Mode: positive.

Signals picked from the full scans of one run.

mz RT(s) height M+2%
275.560 113 2.2e1 -
199.941 113 1.1e1 -
102.089 113 2.6e1 -
215.973 113 1.4e1 -
189.956 114 4.7e1 -
290.977 114 4.5e1 -
328.146 114 1.8e1 -
157.046 114 1.3e1 -
201.996 114 9.1e0 -
319.975 114 1.7e1 -
145.960 114 1.6e1 -
173.965 114 1.1e1 -
225.041 115 3.6e1 -
189.121 115 2.5e1 -
148.062 115 1.4e1 -
116.069 115 1.1e1 -
159.028 116 2.7e1 -
205.032 116 3.4e1 -
133.105 118 5.3e1 -
330.051 118 1.5e1 -
260.161 118 4.6e1 -
247.127 119 4.4e1 -
219.132 119 3.8e1 -
158.959 120 4.5e1 -
128.950 120 2.7e1 -
130.964 120 2.6e1 -
111.020 120 1.1e1 -
702.124 121 2.7e1 -
233.150 121 4.2e1 -
649.213 121 1.8e1 -
322.069 121 1.2e1 -
130.052 121 1.0e1 -
116.070 122 4.6e1 -
330.158 122 1.4e1 -
288.206 122 2.8e1 -
148.059 122 1.0e1 -
137.041 124 1.3e1 -
143.953 126 9.1e0 -
171.028 127 4.0e1 -
155.004 127 2.0e1 -
115.967 128 1.2e1 -
111.021 129 1.9e1 -
307.082 129 1.6e1 -
348.064 129 1.2e1 -
338.069 130 2.3e1 -
422.107 130 2.1e1 -
151.039 130 1.0e1 -
130.967 131 3.6e1 -
154.998 131 2.4e1 -
115.963 131 1.3e1 -
269.106 134 2.6e1 -
102.092 136 2.8e1 -
151.091 136 2.5e1 -
130.049 136 1.5e1 -
114.969 136 1.4e1 -
323.060 137 2.2e1 -
166.079 137 1.9e1 -
128.950 138 4.1e1 -
189.122 139 5.0e1 -
186.957 140 2.4e1 -
111.016 140 2.2e1 -
130.968 140 3.4e1 -
111.984 140 1.3e1 -
286.140 141 2.0e1 -
186.953 141 1.9e1 -
141.055 142 1.2e1 -
102.089 142 2.4e1 -
275.098 142 1.3e1 -
114.973 143 1.7e1 -
100.509 143 1.1e1 -
217.153 144 5.3e1 -
179.046 145 3.5e1 -
128.951 145 4.1e1 -
142.963 145 1.0e1 -
102.093 146 2.1e1 -
376.171 146 2.0e1 -
145.928 146 1.2e1 -
130.966 147 4.4e1 -
179.052 147 1.9e1 -
554.710 147 1.6e1 -
215.138 149 1.4e1 -
115.961 150 1.9e1 -
279.094 151 3.7e1 -
219.967 151 5.3e1 -
189.956 151 3.7e1 -
376.173 151 2.3e1 -
103.056 153 3.5e1 -
338.098 154 4.4e1 -
452.167 154 4.2e1 -
745.374 154 2.5e1 -
188.036 154 3.0e1 -
137.059 155 4.6e1 -
186.960 155 2.2e1 -
179.068 156 3.7e1 -
186.955 156 2.5e1 -
295.128 157 3.1e1 -
112.960 157 1.1e1 -
111.020 158 2.5e1 -
422.154 159 3.4e1 -
382.172 160 2.4e1 -
115.963 160 1.4e1 -
154.998 161 2.6e1 -
111.984 161 1.3e1 -
100.507 162 1.0e1 -
202.105 162 4.6e1 -
422.157 163 5.1e1 -
114.970 163 1.3e1 -
201.122 164 3.0e1 -
290.166 164 2.0e1 -
279.132 164 4.7e1 -
281.151 164 2.9e1 -
112.015 164 1.0e1 -
186.957 165 3.2e1 -
516.229 165 2.4e1 -
229.117 165 1.5e1 -
332.173 165 1.0e1 -
111.018 166 2.8e1 -
360.208 166 1.5e1 -
102.091 166 2.5e1 -
330.993 167 4.7e1 -
254.086 167 2.3e1 -
158.082 167 1.5e1 -
128.951 168 4.6e1 -
145.924 169 1.3e1 -
204.130 170 1.1e1 -
110.018 170 1.0e1 -
112.020 170 1.0e1 -
159.026 171 4.7e1 -
132.102 171 3.3e1 -
254.092 171 1.9e1 -
111.981 171 1.1e1 -
347.196 174 1.4e1 -
235.143 174 5.5e1 -
231.165 174 4.9e1 -
179.124 174 1.4e1 -
154.998 175 2.5e1 -
319.136 176 5.1e1 -
135.096 176 2.4e1 -
111.019 176 2.7e1 -
318.162 177 2.1e1 -
477.175 178 1.2e1 -
102.091 178 2.9e1 -
115.958 179 1.2e1 -
128.952 180 4.9e1 -
112.015 180 1.2e1 -
111.983 180 1.2e1 -
239.151 182 4.9e1 -
130.967 182 4.7e1 -
142.967 182 1.1e1 -
314.085 182 1.0e1 -
700.131 183 2.9e1 -
154.993 184 2.6e1 -
111.974 184 1.3e1 -
158.001 184 1.4e1 -
100.507 184 1.4e1 -
145.927 187 1.0e1 -
348.176 187 1.6e1 -
112.014 188 1.4e1 -
112.961 188 1.1e1 -
241.889 188 9.7e0 -
117.038 188 2.8e1 -
145.031 188 1.6e1 -
128.950 189 4.4e1 -
182.970 190 1.3e1 -
116.070 190 9.2e0 -
100.507 191 9.1e0 -
146.060 192 5.5e1 -
159.093 192 2.0e1 -
139.022 192 9.5e0 -
130.063 192 1.4e1 -
115.966 192 1.1e1 -
483.043 193 5.5e1 -
443.033 193 2.7e1 -
231.059 193 1.9e1 -
143.071 194 5.0e1 -
599.172 194 3.1e1 -
177.054 194 1.3e1 -
237.120 195 4.1e1 -
166.091 195 2.2e1 -
115.073 195 1.4e1 -
159.968 196 1.1e1 -
154.999 196 2.5e1 -
130.963 197 4.2e1 -
743.204 197 1.5e1 -
102.094 197 2.5e1 -
111.981 198 1.9e1 -
114.970 198 1.3e1 -
171.062 199 3.9e1 -
169.047 199 1.3e1 -
111.021 200 3.4e1 -
605.175 200 1.7e1 -
731.159 201 3.1e1 -
145.928 202 9.4e0 -
190.047 202 2.2e1 -
581.135 203 2.0e1 -
114.088 203 1.5e1 -
114.967 203 1.0e1 -
599.162 203 5.6e1 -
552.246 204 5.1e1 -
110.016 204 1.8e1 -
